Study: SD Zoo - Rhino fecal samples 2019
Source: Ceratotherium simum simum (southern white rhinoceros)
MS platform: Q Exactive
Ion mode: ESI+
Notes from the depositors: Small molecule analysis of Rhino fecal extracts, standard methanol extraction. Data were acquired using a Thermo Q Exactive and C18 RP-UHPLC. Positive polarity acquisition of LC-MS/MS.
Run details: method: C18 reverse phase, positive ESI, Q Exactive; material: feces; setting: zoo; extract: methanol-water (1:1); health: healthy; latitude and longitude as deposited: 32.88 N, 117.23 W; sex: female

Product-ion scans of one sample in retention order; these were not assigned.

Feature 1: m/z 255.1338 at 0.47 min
# peak_mz;I(rel)
55.0547;0.093
64.9907;0.041
70.0656;0.051
84.0814;0.073
87.0441;0.097
89.9848;0.041
101.0598;0.143
109.0761;0.040
112.0760;0.053
136.0759;0.042
140.0696;0.054
149.0825;0.065
152.0709;0.061
153.0656;0.140
154.0506;0.045
155.0816;0.129
195.1139;0.054
209.0909;0.044
237.1346;0.081
238.1070;0.087
255.1358;1.000

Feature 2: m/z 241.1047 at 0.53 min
# peak_mz;I(rel)
55.0547;0.181
82.0654;0.083
83.0607;0.181
84.0811;0.143
87.0443;0.089
97.0760;0.089
100.0758;0.088
101.0600;0.177
112.0757;0.098
122.0600;0.095
128.0320;0.100
138.0918;0.087
140.0708;0.185
141.1017;0.183
166.1043;0.072
195.1510;0.091
198.9625;0.078
223.1448;0.154
239.1002;0.086
241.1022;1.000

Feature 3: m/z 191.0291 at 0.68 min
# peak_mz;I(rel)
55.0547;0.085
62.9821;0.061
67.0545;0.063
70.8900;0.038
131.0852;0.036
144.0437;0.067
146.0602;0.076
162.0550;0.143
165.0505;0.113
173.0188;0.106
191.0291;1.000

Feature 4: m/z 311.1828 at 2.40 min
# peak_mz;I(rel)
79.9035;0.036
91.8688;0.041
311.1835;1.000

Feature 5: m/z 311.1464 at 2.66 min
# peak_mz;I(rel)
70.0955;0.066
84.0809;0.069
94.1004;0.062
95.8768;0.068
112.0502;0.130
116.9440;0.063
231.0544;0.090
237.0540;0.073
253.7206;0.073
265.0856;0.110
265.1547;0.075
295.2997;0.065
311.1464;1.000

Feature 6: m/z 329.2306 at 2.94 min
# peak_mz;I(rel)
91.8653;0.100
140.0702;0.092
310.2385;0.075
312.2534;0.081
329.2304;1.000

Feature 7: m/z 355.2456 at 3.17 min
# peak_mz;I(rel)
65.9836;0.027
66.8938;0.028
67.0549;0.027
71.0414;0.028
84.0809;0.036
84.9309;0.028
119.0858;0.032
135.1532;0.029
145.0964;0.042
172.8189;0.031
355.2464;1.000

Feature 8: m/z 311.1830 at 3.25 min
# peak_mz;I(rel)
55.0546;0.041
67.0117;0.059
67.0546;0.062
69.0703;0.057
72.0811;0.079
83.0859;0.056
84.0811;0.085
91.8682;0.047
95.0856;0.064
192.8524;0.053
192.8723;0.049
247.0756;0.120
292.2279;0.162
293.1726;0.120
293.2277;0.056
311.1832;1.000

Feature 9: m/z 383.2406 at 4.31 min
# peak_mz;I(rel)
91.0543;0.047
93.8576;0.042
104.9843;0.050
118.0860;0.046
123.0419;0.057
298.3639;0.054
383.2396;1.000

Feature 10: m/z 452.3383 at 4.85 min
# peak_mz;I(rel)
72.9257;0.061
158.1176;1.000
394.8972;0.081
452.3362;0.108

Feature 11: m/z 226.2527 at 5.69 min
# peak_mz;I(rel)
69.0702;0.114
71.0282;0.059
90.9767;1.000
123.0808;0.063
226.2531;0.313

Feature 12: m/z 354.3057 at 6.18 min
# peak_mz;I(rel)
98.1056;0.151
354.3071;1.000

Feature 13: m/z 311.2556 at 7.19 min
# peak_mz;I(rel)
57.0702;0.065
71.0857;0.064
72.8989;0.041
79.9033;0.046
87.0316;0.047
95.0856;0.062
97.1015;0.057
111.1168;0.055
123.0414;0.146
179.0688;0.078
181.0830;0.068
237.1107;0.143
311.2560;1.000

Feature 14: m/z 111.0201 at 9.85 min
# peak_mz;I(rel)
55.0547;0.511
69.0450;1.000
70.0402;0.709
83.0605;0.733
93.0700;0.816
